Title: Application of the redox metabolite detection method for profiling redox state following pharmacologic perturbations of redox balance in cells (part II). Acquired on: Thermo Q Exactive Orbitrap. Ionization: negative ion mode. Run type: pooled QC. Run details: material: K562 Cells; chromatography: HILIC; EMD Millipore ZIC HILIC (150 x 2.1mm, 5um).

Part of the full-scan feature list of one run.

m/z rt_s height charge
278.002 573 2.6e4 -
251.165 573 2.2e4 -
430.983 573 2.1e4 -
112.988 575 8.0e4 -
534.123 575 7.4e4 -
412.063 575 6.7e4 -
556.107 575 5.8e4 -
196.984 575 5.3e4 -
221.119 575 4.6e4 -
380.061 575 4.5e4 -
279.233 575 3.7e4 -
321.000 575 3.4e4 -
302.050 575 3.2e4 -
346.056 575 3.0e4 -
275.013 575 2.9e4 -
222.915 575 2.5e4 -
690.174 575 2.3e4 -
371.084 575 2.2e4 -
402.056 576 3.7e4 -
390.082 577 1.8e5 -
115.040 577 1.2e5 -
110.025 577 8.5e4 -
185.155 577 8.0e4 -
366.042 577 8.0e4 -
103.999 577 6.9e4 -
114.056 577 5.9e4 -
256.236 577 5.8e4 -
174.962 577 5.8e4 -
169.124 577 5.2e4 -
200.174 577 4.2e4 -
236.031 577 4.0e4 -
366.031 577 3.9e4 -
241.996 577 3.2e4 -
343.057 577 3.2e4 -
380.074 577 3.1e4 -
297.244 577 2.8e4 -
471.090 577 2.7e4 -
514.137 577 2.5e4 -
349.121 578 2.9e4 -
360.025 578 2.4e4 -
344.049 579 6.4e4 -
527.127 579 6.3e4 -
292.008 579 5.7e4 -
98.025 579 5.6e4 -
136.950 579 5.5e4 -
223.134 579 5.4e4 -
135.045 579 5.2e4 -
358.091 579 5.1e4 -
549.109 579 3.5e4 -
273.070 579 3.4e4 -
228.064 579 3.4e4 -
505.145 579 3.3e4 -
336.328 579 3.0e4 -
536.120 579 2.9e4 -
262.153 579 2.8e4 -
663.107 579 2.7e4 -
335.074 579 2.7e4 -
466.988 579 2.2e4 -
236.125 579 2.2e4 -
242.932 579 2.1e4 -
383.084 581 3.4e4 -
280.036 582 2.2e5 -
154.028 582 1.8e5 -
186.026 582 1.6e5 -
87.045 582 1.6e5 -
168.043 582 1.4e5 -
315.069 582 1.1e5 -
695.248 582 9.2e4 1
338.074 582 8.7e4 1
449.108 582 7.6e4 -
520.130 582 7.2e4 -
146.038 582 6.4e4 -
498.149 582 6.0e4 -
145.123 582 5.9e4 -
331.047 582 5.7e4 -
123.993 582 4.7e4 -
397.115 582 4.5e4 -
180.976 582 4.4e4 -
148.033 582 4.0e4 -
542.112 582 3.9e4 -
269.249 582 3.7e4 -
136.033 582 3.6e4 -
688.214 582 3.0e4 -
337.094 582 2.6e4 -
305.051 582 2.5e4 -
287.975 582 2.4e4 -
543.092 582 2.1e4 -
534.162 583 1.2e5 -
498.134 583 7.5e4 1
156.030 584 1.8e5 -
95.962 584 1.6e5 -
118.005 584 1.3e5 -
343.076 584 1.2e5 1
151.040 584 1.0e5 -
337.063 584 9.9e4 -
202.004 584 9.7e4 -
147.043 584 9.0e4 -
427.126 584 8.5e4 -
152.060 584 8.0e4 -
548.191 584 7.2e4 1
